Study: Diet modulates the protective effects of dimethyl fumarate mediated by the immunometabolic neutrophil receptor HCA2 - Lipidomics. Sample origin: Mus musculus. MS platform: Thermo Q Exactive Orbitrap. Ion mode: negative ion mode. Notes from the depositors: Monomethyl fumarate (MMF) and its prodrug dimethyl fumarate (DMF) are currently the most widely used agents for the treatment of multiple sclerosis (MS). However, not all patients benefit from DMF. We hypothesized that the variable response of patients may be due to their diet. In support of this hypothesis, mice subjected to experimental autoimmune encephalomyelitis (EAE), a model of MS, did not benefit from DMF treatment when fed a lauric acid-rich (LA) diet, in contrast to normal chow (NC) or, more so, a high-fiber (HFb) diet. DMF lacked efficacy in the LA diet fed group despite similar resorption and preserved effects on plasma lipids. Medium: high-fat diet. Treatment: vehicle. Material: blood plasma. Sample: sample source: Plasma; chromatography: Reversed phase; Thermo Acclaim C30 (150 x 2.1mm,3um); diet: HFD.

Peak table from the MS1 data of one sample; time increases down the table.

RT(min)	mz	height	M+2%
16.24	770.609	8.8e4	-
16.24	956.653	8.6e4	-
16.24	1036.586	7.2e4	-
16.24	316.948	7.1e4	-
16.24	958.577	6.6e4	-
16.24	1114.628	6.2e4	-
16.24	996.825	6.0e4	-
16.24	1104.574	5.0e4	-
16.24	919.696	4.9e4	-
16.24	1172.563	4.2e4	-
16.24	956.706	4.0e4	-
16.26	942.690	4.2e5	15
16.26	678.607	3.4e5	13
16.26	864.674	3.0e5	39
16.26	632.601	2.3e5	18
16.26	1010.677	1.4e5	20
16.26	924.676	1.2e5	-
16.26	695.597	1.1e5	-
16.26	668.579	9.5e4	-
16.26	894.664	7.5e4	-
16.26	960.563	6.4e4	-
16.26	1078.667	5.0e4	-
16.26	521.915	4.6e4	-
16.26	918.728	4.6e4	-
16.26	1010.843	4.4e4	-
16.31	756.595	4.7e5	-
16.31	693.549	1.4e5	-
16.31	824.582	1.1e5	-
16.31	892.569	5.4e4	-
16.31	1028.547	4.5e4	-
16.34	466.939	5.7e4	-
16.34	1510.941	5.0e4	-
16.36	602.915	1.8e5	-
16.36	714.846	8.2e4	-
16.36	990.683	6.2e4	-
16.40	922.695	3.0e5	11
16.40	724.875	2.3e5	-
16.40	784.627	1.6e5	14
16.40	820.649	1.3e5	-
16.40	578.871	1.0e5	-
16.40	778.580	9.5e4	-
16.40	646.859	9.0e4	-
16.40	605.890	5.4e4	-
16.40	850.822	4.3e4	-
16.40	657.891	4.1e4	-
16.40	632.927	4.0e4	-
16.42	996.748	8.2e4	23
16.42	698.875	4.2e4	-
16.45	520.911	3.5e5	-
16.45	874.599	2.3e5	-
16.45	682.639	1.4e5	-
16.45	1018.747	1.4e5	57
16.45	942.587	1.2e5	-
16.45	1010.575	1.1e5	-
16.45	728.645	8.9e4	-
16.45	1078.562	7.5e4	-
16.45	1146.550	6.1e4	-
16.45	972.741	5.7e4	-
16.45	384.936	5.7e4	-
16.45	537.902	5.2e4	-
16.45	848.666	4.8e4	-
16.45	1214.537	4.8e4	-
16.45	1086.732	4.6e4	-
16.45	1282.523	4.0e4	-
16.45	1223.841	4.0e4	-
16.45	728.861	3.8e4	-
16.47	588.899	4.2e5	-
16.47	732.595	2.7e5	-
16.47	792.863	1.8e5	-
16.47	800.583	6.4e4	-
16.47	1038.606	5.8e4	-
16.47	678.643	5.1e4	-
16.47	564.938	4.0e4	-
16.51	834.642	4.9e5	18
16.51	736.649	2.6e5	13
16.51	902.630	1.1e5	-
16.51	510.882	6.8e4	-
16.51	874.868	6.5e4	-
16.51	970.618	6.0e4	-
16.51	769.649	5.3e4	-
16.51	726.541	4.5e4	-
16.51	630.888	4.3e4	-
16.51	1174.580	3.9e4	-
16.55	684.593	7.9e5	12
16.55	826.598	3.6e5	13
16.55	808.522	1.9e5	100
16.55	940.800	1.5e5	20
16.55	774.529	1.4e5	-
16.55	885.710	1.2e5	-
16.55	791.539	1.2e5	-
16.55	1163.754	1.2e5	29
16.55	706.638	1.1e5	-
16.55	774.560	1.1e5	58
16.55	1098.548	9.7e4	-
16.55	729.547	8.1e4	-
16.55	781.511	7.8e4	-
16.55	728.540	5.5e4	-
16.55	1340.244	4.6e4	-
16.55	1008.661	4.5e4	-
16.55	660.874	4.2e4	-
